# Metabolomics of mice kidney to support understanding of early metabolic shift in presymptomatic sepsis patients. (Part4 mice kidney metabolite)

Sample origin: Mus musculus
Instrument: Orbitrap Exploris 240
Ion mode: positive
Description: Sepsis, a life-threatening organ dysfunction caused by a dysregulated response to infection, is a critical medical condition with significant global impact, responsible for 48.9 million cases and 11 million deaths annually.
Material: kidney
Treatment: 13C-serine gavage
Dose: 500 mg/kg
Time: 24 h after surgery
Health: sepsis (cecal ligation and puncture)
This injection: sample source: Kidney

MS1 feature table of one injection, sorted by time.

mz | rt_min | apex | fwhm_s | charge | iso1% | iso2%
375.729 | 5.71 | 1.8e6 | 3 | 2 | 39 | -
399.186 | 5.71 | 1.7e6 | 3 | - | - | -
444.294 | 5.71 | 1.2e6 | 3 | 1 | 23 | 18
377.146 | 5.71 | 9.8e5 | 3 | - | - | -
418.266 | 5.71 | 9.8e5 | 3 | - | - | -
505.737 | 5.71 | 9.5e5 | 3 | 2 | 42 | -
529.822 | 5.71 | 9.1e5 | 3 | 2 | 65 | -
446.225 | 5.71 | 9.0e5 | 3 | 1 | 22 | -
351.166 | 5.71 | 8.7e5 | 3 | - | - | -
659.024 | 5.71 | 8.0e5 | 3 | 3 | 109 | -
408.253 | 5.71 | 7.5e5 | 2 | 2 | 45 | -
480.714 | 5.71 | 5.5e5 | 3 | - | - | -
521.705 | 5.71 | 5.3e5 | 3 | - | - | -
599.317 | 5.71 | 5.2e5 | 5 | - | - | -
331.198 | 5.71 | 4.7e5 | 3 | - | - | -
373.208 | 5.71 | 4.5e5 | 3 | - | - | -
473.309 | 5.71 | 4.3e5 | 3 | - | - | -
251.077 | 5.71 | 4.3e5 | 3 | - | - | -
547.310 | 5.72 | 1.5e6 | 3 | 1 | 23 | -
608.972 | 5.72 | 1.3e6 | 3 | 3 | 79 | -
252.158 | 5.72 | 1.1e6 | 3 | 2 | 24 | -
402.271 | 5.72 | 7.3e5 | 3 | - | - | -
322.708 | 5.72 | 6.3e5 | 3 | - | - | -
334.197 | 5.72 | 5.8e5 | 3 | - | - | -
502.298 | 5.73 | 2.8e6 | 3 | 1 | 24 | -
72.081 | 5.73 | 1.8e6 | 2 | - | - | -
546.794 | 5.73 | 1.6e6 | 3 | - | - | -
430.302 | 5.73 | 8.8e5 | 3 | 1 | 25 | -
466.628 | 5.73 | 7.9e5 | 3 | 3 | 68 | -
305.171 | 5.73 | 7.6e5 | 3 | 2 | 35 | -
407.214 | 5.73 | 6.3e5 | 3 | - | - | -
213.160 | 5.73 | 6.1e5 | 3 | - | - | -
609.336 | 5.73 | 6.1e5 | 4 | 1 | 31 | -
565.259 | 5.73 | 6.0e5 | 3 | - | - | -
817.406 | 5.73 | 5.7e5 | 3 | 1 | 42 | -
286.683 | 5.73 | 5.3e5 | 3 | - | - | -
429.196 | 5.73 | 4.6e5 | 3 | - | - | -
535.286 | 5.73 | 4.5e5 | 3 | - | - | -
388.255 | 5.73 | 4.2e5 | 5 | - | - | -
398.222 | 5.74 | 1.5e6 | 3 | 2 | 40 | -
317.161 | 5.74 | 1.4e6 | 3 | - | - | -
225.121 | 5.74 | 1.3e6 | 3 | - | - | -
571.357 | 5.74 | 9.8e5 | 3 | - | - | -
104.071 | 5.74 | 9.3e5 | 3 | - | - | -
371.265 | 5.74 | 8.9e5 | 3 | - | - | -
427.230 | 5.74 | 6.5e5 | 3 | - | - | -
599.677 | 5.74 | 5.7e5 | 3 | 3 | 102 | -
519.973 | 5.74 | 5.0e5 | 3 | - | - | -
275.160 | 5.74 | 4.7e5 | 3 | - | - | -
375.224 | 5.74 | 4.7e5 | 3 | - | - | -
448.259 | 5.74 | 4.6e5 | 3 | - | - | -
444.242 | 5.74 | 4.4e5 | 3 | 2 | 64 | -
406.274 | 5.74 | 4.3e5 | 3 | - | - | -
373.281 | 5.75 | 2.5e6 | 5 | 1 | 18 | -
384.772 | 5.75 | 1.9e6 | 3 | 2 | 50 | -
714.488 | 5.75 | 1.6e6 | 3 | 1 | 38 | -
268.127 | 5.75 | 1.3e6 | 3 | - | - | -
535.327 | 5.75 | 1.2e6 | 3 | 2 | 54 | -
654.029 | 5.75 | 1.2e6 | 3 | 3 | 97 | -
229.118 | 5.75 | 1.1e6 | 3 | - | - | -
603.799 | 5.75 | 6.9e5 | 3 | 2 | 52 | -
601.355 | 5.75 | 5.5e5 | 3 | - | - | -
416.287 | 5.75 | 4.8e5 | 3 | - | - | -
228.134 | 5.75 | 4.7e5 | 3 | - | - | -
601.669 | 5.75 | 4.4e5 | 7 | 3 | 140 | -
308.158 | 5.75 | 3.9e5 | 3 | - | - | -
442.267 | 5.76 | 2.6e6 | 3 | 2 | 40 | -
585.810 | 5.76 | 2.4e6 | 3 | 2 | 58 | -
380.193 | 5.76 | 2.0e6 | 3 | 2 | 41 | -
442.518 | 5.76 | 2.0e6 | 3 | - | - | -
421.254 | 5.76 | 2.0e6 | 3 | 2 | 33 | -
607.327 | 5.76 | 1.9e6 | 3 | 3 | 88 | -
596.681 | 5.76 | 1.6e6 | 3 | 3 | 109 | -
485.235 | 5.76 | 6.2e5 | 3 | - | - | -
432.282 | 5.76 | 5.9e5 | 5 | - | - | -
623.964 | 5.76 | 5.6e5 | 3 | 3 | 98 | -
606.991 | 5.76 | 5.5e5 | 3 | - | - | -
457.240 | 5.76 | 4.6e5 | 5 | - | - | -
456.293 | 5.76 | 4.5e5 | 3 | - | - | -
443.019 | 5.76 | 4.4e5 | 3 | - | - | -
312.203 | 5.76 | 3.8e5 | 3 | - | - | -
540.801 | 5.77 | 3.0e6 | 3 | 2 | 57 | -
361.245 | 5.77 | 2.1e6 | 3 | 1 | 22 | -
474.258 | 5.77 | 1.4e6 | 3 | 2 | 47 | -
552.966 | 5.77 | 9.3e5 | 3 | 3 | 90 | -
372.170 | 5.77 | 6.2e5 | 3 | - | - | -
494.766 | 5.77 | 5.1e5 | 4 | 2 | 34 | -
430.230 | 5.77 | 4.7e5 | 4 | 2 | 51 | -
521.296 | 5.77 | 4.5e5 | 3 | - | - | -
281.150 | 5.78 | 3.0e6 | 3 | 1 | 20 | 11
279.134 | 5.78 | 2.8e6 | 9 | 1 | 13 | -
401.287 | 5.78 | 2.2e6 | 3 | 1 | 21 | -
359.240 | 5.78 | 1.7e6 | 3 | - | - | -
412.219 | 5.78 | 1.2e6 | 3 | - | - | -
405.745 | 5.78 | 1.1e6 | 3 | 2 | 43 | -
302.160 | 5.78 | 9.2e5 | 3 | 1 | 16 | -
504.282 | 5.78 | 8.8e5 | 4 | 1 | 34 | -
334.217 | 5.78 | 7.6e5 | 3 | - | - | -
542.302 | 5.78 | 6.6e5 | 3 | 2 | 57 | -
521.260 | 5.78 | 6.4e5 | 3 | 1 | 37 | -
